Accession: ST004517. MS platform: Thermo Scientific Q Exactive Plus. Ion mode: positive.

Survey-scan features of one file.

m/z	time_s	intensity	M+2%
279.1340	235	2.1e6	-
318.1659	235	8.0e5	-
167.0452	237	8.7e5	-
105.0698	237	3.5e6	-
122.0964	237	2.0e6	-
88.0758	242	2.2e6	-
231.1703	243	2.0e6	-
255.1338	244	1.7e6	-
237.1233	244	1.2e6	-
179.0914	245	4.4e5	-
224.1492	246	7.3e5	-
100.0757	251	2.5e6	-
362.1555	253	6.6e5	-
323.1059	253	2.7e6	4
113.9637	258	1.0e6	-
235.1176	260	2.3e6	-
270.1546	260	1.8e6	-
231.1704	264	3.6e6	-
474.1727	264	7.0e5	-
346.1971	265	5.5e5	-
88.0757	266	2.4e6	-
267.1703	266	1.6e6	-
261.1445	268	1.6e6	-
113.9638	268	1.1e6	-
261.1309	268	8.2e5	-
298.0968	268	4.4e5	-
133.0859	269	5.3e5	-
223.1078	269	4.4e5	-
206.0448	269	9.5e5	-
318.1658	270	5.8e5	-
409.1867	271	2.4e6	-
146.0600	271	1.4e6	-
159.0917	271	1.2e6	-
144.0808	271	9.4e5	-
118.0650	271	7.8e5	-
132.0807	271	6.8e5	-
130.0650	271	5.1e5	-
206.0950	271	4.8e5	-
253.1282	272	3.7e6	-
270.1547	272	2.9e6	-
275.1100	272	6.6e5	-
332.1815	273	1.4e6	-
238.0711	273	5.1e5	-
88.0758	274	2.4e6	-
390.1871	275	8.6e5	-
266.1626	275	7.5e5	-
237.1235	275	5.1e5	-
376.1715	276	1.0e6	-
209.1385	279	2.8e6	-
254.1963	279	1.7e6	-
316.1967	279	9.1e5	-
209.0810	280	6.7e5	-
281.1133	280	6.2e5	-
326.0376	280	8.7e5	8
318.1660	280	4.7e5	-
261.1446	282	2.1e6	-
390.1869	284	9.7e5	-
187.1441	284	5.3e5	-
295.1289	284	3.0e6	-
277.1185	284	6.4e5	-
454.2294	285	8.8e5	-
249.1235	286	8.2e5	-
579.1495	288	7.1e5	6
231.1705	289	1.5e6	-
297.1357	289	7.8e5	-
362.1556	291	6.2e5	-
190.0499	292	1.5e6	-
234.1337	292	5.8e5	-
474.2595	293	1.1e6	6
165.0548	293	5.1e5	-
201.1597	294	1.1e6	-
342.2121	297	3.7e6	1
279.1439	297	9.0e5	-
144.0808	298	2.5e6	-
88.0758	298	2.4e6	-
209.0808	301	2.9e6	-
254.0593	301	1.3e6	5
467.1768	301	1.1e6	-
149.0597	301	4.4e5	-
113.9638	301	1.0e6	-
223.1176	302	2.6e6	-
305.1568	302	1.1e6	-
240.1441	302	8.6e5	-
89.0597	302	5.0e5	-
268.1754	303	1.7e6	-
342.1116	303	1.4e6	4
366.1115	303	4.4e5	-
321.2025	304	5.8e5	-
207.0652	305	6.9e5	-
225.0758	305	6.5e5	-
161.1074	306	3.4e6	-
180.0655	307	1.2e6	-
319.1511	307	5.3e5	-
297.1543	308	2.1e6	-
360.2225	308	1.1e6	-
265.1546	308	9.0e5	-
295.1287	309	1.4e6	-
88.0757	310	2.5e6	-
113.9638	310	9.3e5	-
410.1554	311	7.7e5	-
88.0758	313	2.4e6	-
115.0946	314	3.2e6	-
298.2223	314	2.2e6	-
325.1504	314	1.1e6	-
253.1645	315	3.6e6	-
270.1910	315	1.6e6	-
245.1860	317	1.8e6	-
163.0390	317	6.7e5	-
114.0875	317	4.4e5	-
208.0605	320	3.2e6	-
162.0550	320	9.3e5	-
360.2127	320	6.5e5	-
113.9638	323	9.7e5	-
298.0856	323	8.1e5	4
295.1653	324	1.2e6	-
217.0974	324	1.0e6	-
460.2763	324	1.0e6	-
318.1562	324	5.4e5	-
318.2024	325	5.7e5	-
323.1701	326	5.9e5	-
342.1119	327	5.9e5	-
264.0537	328	7.0e5	-
263.1390	329	2.6e6	-
88.0758	329	2.5e6	-
349.1831	329	1.1e6	-
107.0491	329	6.3e5	-
407.2386	331	1.2e6	-
334.1397	331	1.1e6	-
404.2488	331	1.0e6	3
346.1972	332	1.7e6	-
342.1700	333	5.6e5	-
265.1546	333	5.6e5	-
223.1541	335	4.9e5	-
245.1860	335	2.1e6	-
386.2382	335	2.1e6	-
341.1805	335	1.4e6	9
401.7368	337	4.7e5	-
265.1183	338	1.2e6	-
337.0916	339	6.2e5	-
284.1703	341	3.5e6	2
267.1438	341	1.8e6	-
312.2016	341	1.4e6	-
158.0965	341	4.4e5	-
314.2172	343	3.1e6	2
297.1907	343	1.5e6	-
342.2485	343	9.5e5	-
442.1970	343	7.2e5	-
181.0495	343	4.6e5	-
488.2712	345	5.9e5	-
472.2439	347	4.5e5	-
346.1972	348	1.4e6	-
241.2023	348	5.6e5	-
113.9637	348	9.3e5	-
367.1963	350	5.8e5	-
193.1434	351	9.3e5	-
238.2013	351	6.9e5	-
448.2749	351	9.3e5	5
393.2090	352	1.0e6	-
506.1915	354	1.6e6	5
378.1676	354	4.5e5	-
377.1454	355	1.5e6	3
113.9638	356	9.1e5	-
291.0862	356	5.2e5	-
118.0862	357	2.3e6	-
416.2125	357	4.7e5	-
430.2645	359	1.4e6	-
463.1231	359	1.2e6	5
385.2066	359	9.1e5	-
269.1747	359	3.8e6	-
231.1129	359	1.8e6	-
251.1642	359	4.4e5	-
245.1861	361	3.0e6	-
160.0426	362	1.1e6	-
314.2172	364	4.8e5	-
267.1803	365	6.4e5	-
296.1704	365	9.2e5	-
358.2434	367	3.4e6	-
341.2170	367	7.1e5	-
296.0700	368	1.4e6	4
113.9638	368	9.4e5	-
298.1860	368	5.6e5	16
492.3011	370	8.1e5	6
411.2220	371	5.0e5	-
302.1499	372	3.1e6	2
356.2276	372	1.3e6	-
311.1699	372	1.3e6	-
437.2352	372	1.1e6	-
279.1702	372	6.3e5	-
456.2124	372	5.2e5	-
354.2080	373	4.6e5	-
88.0758	374	2.4e6	-
488.2745	375	7.5e5	-
507.2086	375	4.6e5	-
193.0860	377	1.0e6	-
133.0648	377	8.8e5	-
460.2386	378	5.1e5	-
474.2907	379	1.3e6	-
429.2330	379	8.4e5	-
347.1237	379	1.3e6	-
323.1602	379	7.5e5	-
192.0655	382	1.2e6	-
146.0601	382	7.4e5	-
279.1703	385	4.7e5	-
689.2446	386	4.7e5	-
536.3271	386	7.3e5	6
402.2695	387	2.7e6	3
385.2429	387	4.4e5	-
358.2432	388	5.7e5	-
88.0757	390	2.5e6	-
209.1172	390	1.3e6	-
481.2613	390	8.8e5	-
209.0808	390	6.6e5	-
328.2328	390	6.0e5	-
312.2014	390	5.1e5	-
332.2178	390	4.8e5	-
455.2482	390	4.6e5	-
360.2126	390	1.1e6	-
227.1278	392	3.4e6	-
518.3164	392	7.7e5	-
272.1855	392	4.4e5	-
342.2120	395	7.7e5	-
700.3504	396	8.5e5	9
504.2645	396	5.1e5	-
355.1960	396	4.7e5	-
473.2588	397	7.6e5	-
88.0757	398	2.3e6	-
266.1235	398	5.5e5	-
360.2127	401	9.8e5	-
347.1852	401	9.1e5	-
544.2746	401	5.6e5	10
279.1702	402	2.4e6	2
275.1423	403	5.7e5	-
288.0899	404	1.2e6	5
372.2590	404	6.8e5	-
580.3535	404	6.3e5	7
351.1073	405	1.9e6	-
244.1696	406	2.7e6	-
446.2956	406	2.1e6	4
525.2875	406	8.8e5	-
562.3428	406	6.7e5	-
494.7868	406	2.4e6	-
88.0757	406	2.4e6	-
113.9637	406	9.6e5	-
147.0440	407	8.3e5	-
165.0547	408	1.3e6	-
517.2850	409	6.2e5	-
316.2231	410	6.6e5	-
258.1853	411	1.6e6	-
323.1601	413	1.6e6	2
548.2908	413	5.3e5	-
502.2908	414	1.2e6	-
624.3798	416	5.2e5	7
229.6198	417	1.0e6	-
113.9637	417	9.7e5	-
386.2383	417	6.2e5	-
185.0959	417	4.5e5	-
87.0805	417	4.4e5	-
399.2224	418	4.6e5	-
592.3896	420	3.0e6	6
569.3139	420	8.9e5	-
274.1699	420	5.6e5	-
606.3689	421	4.4e5	-
490.3217	421	1.3e6	5
111.0804	422	9.2e5	-
118.0862	424	2.4e6	-
149.0598	424	8.7e5	-
121.0648	424	5.2e5	-
561.3113	424	4.9e5	-
183.0652	427	6.1e5	-
446.2956	427	4.6e5	-
592.3172	428	4.8e5	-
235.1077	430	2.2e6	-
416.2850	430	6.4e5	-
280.1655	430	6.1e5	-
217.1221	432	3.2e6	-
433.2363	432	2.1e6	-
312.2167	432	2.0e6	8
313.2094	433	2.9e6	-
636.4158	433	2.1e6	8
193.0494	433	9.2e5	-
255.0862	433	6.2e5	-
613.3398	433	5.6e5	-
401.2067	433	4.6e5	-
470.2606	435	5.0e5	-
534.3477	436	9.0e5	-
195.0651	436	4.5e5	-
460.2747	436	3.0e6	4
430.2644	436	4.9e5	-
320.1990	438	8.1e5	-
600.3709	438	5.9e5	-
311.6857	438	5.3e5	-
118.0861	441	2.0e6	-
365.2331	441	8.0e5	-
302.1387	441	6.6e5	-
605.3373	441	5.0e5	-
636.3436	442	5.2e5	7
318.1821	443	6.7e5	-
356.2276	445	5.1e5	-
635.3842	445	2.9e6	8
680.4418	445	1.8e6	9
349.2380	445	5.8e5	-
460.3111	446	5.3e5	-
666.3899	447	3.7e6	7
316.1804	447	6.7e5	-
188.0705	448	6.9e5	-
130.0650	448	6.7e5	-
160.0757	448	6.3e5	-
131.0855	449	5.3e5	-
251.1853	450	2.7e6	-
578.3741	450	7.3e5	5
296.2431	450	6.4e5	-
325.1857	450	8.2e5	-
177.0546	450	5.8e5	-
195.0652	450	5.7e5	-
387.2459	452	9.7e5	-
504.3008	453	2.8e6	5
342.2122	453	2.3e6	-
333.6989	453	1.4e6	-
319.1288	453	4.5e5	-
307.1651	453	4.4e5	-
474.2903	454	5.1e5	-
680.3693	454	4.7e5	9
371.2510	457	2.2e6	-
679.4102	457	1.7e6	10
724.4679	457	1.1e6	9
359.7131	457	5.2e5	-
362.7376	457	4.7e5	-
386.2745	457	4.6e5	-
338.1934	458	1.1e6	-
710.4160	459	2.2e6	11
346.7067	459	7.0e5	-
659.3554	460	9.3e5	-
299.1125	460	2.1e6	-
237.0757	460	9.7e5	-
321.0944	461	8.4e5	-
316.1390	461	6.0e5	-
344.1703	461	5.4e5	-
193.0495	461	5.2e5	-
409.2591	462	9.1e5	-
622.4004	462	5.8e5	-
288.0899	463	1.4e6	-
182.0811	464	5.4e5	-
355.7119	464	2.3e6	-
337.1756	464	1.6e6	-
347.1987	464	1.3e6	-
242.1287	465	7.3e5	-
371.2155	467	4.9e5	-
393.2640	467	3.1e6	-
548.3268	467	2.7e6	5
723.4364	467	1.1e6	-
768.4941	467	7.2e5	14
384.7509	467	6.0e5	-
381.7262	468	6.2e5	-
368.7197	469	6.2e5	-
754.4423	470	1.3e6	10
360.2065	470	1.1e6	-
197.1172	471	1.2e6	-
253.1507	471	4.5e5	-
431.2722	472	1.0e6	-
377.7250	473	2.7e6	-
369.2118	473	1.5e6	-
385.2119	473	1.0e6	-
400.2538	474	8.1e5	-
291.1259	475	8.6e5	-
146.0600	476	1.3e6	-
380.2065	477	2.0e6	-
393.2286	477	7.5e5	-
415.2770	478	3.7e6	-
289.1644	478	2.0e6	-
812.5204	478	8.8e5	-
403.7392	478	6.5e5	-
306.1910	478	6.3e5	-
163.1328	478	5.8e5	-
311.1463	478	4.9e5	-
767.4625	478	4.5e5	-
254.0594	479	1.1e6	-
382.2197	479	1.1e6	-
390.7329	479	6.1e5	-
592.3533	481	2.0e6	7
110.0200	481	9.8e5	-
453.2850	481	7.9e5	-
403.1021	483	4.5e5	-
400.2398	483	1.1e6	-
798.4683	483	8.0e5	11
388.1962	484	3.2e6	3
343.1386	484	2.9e6	3
365.1205	484	2.0e6	3
237.0756	484	1.5e6	-
364.2432	484	7.6e5	-
391.2247	485	1.5e6	-
422.2666	485	7.2e5	-
399.7380	485	3.0e6	-
437.2900	487	3.2e6	-
88.0757	487	2.6e6	-
425.7519	487	5.4e5	-
856.5460	487	5.1e5	-
271.0598	488	3.3e6	-
415.2417	488	9.2e5	-
404.2325	489	1.1e6	-
842.4945	489	5.8e5	-
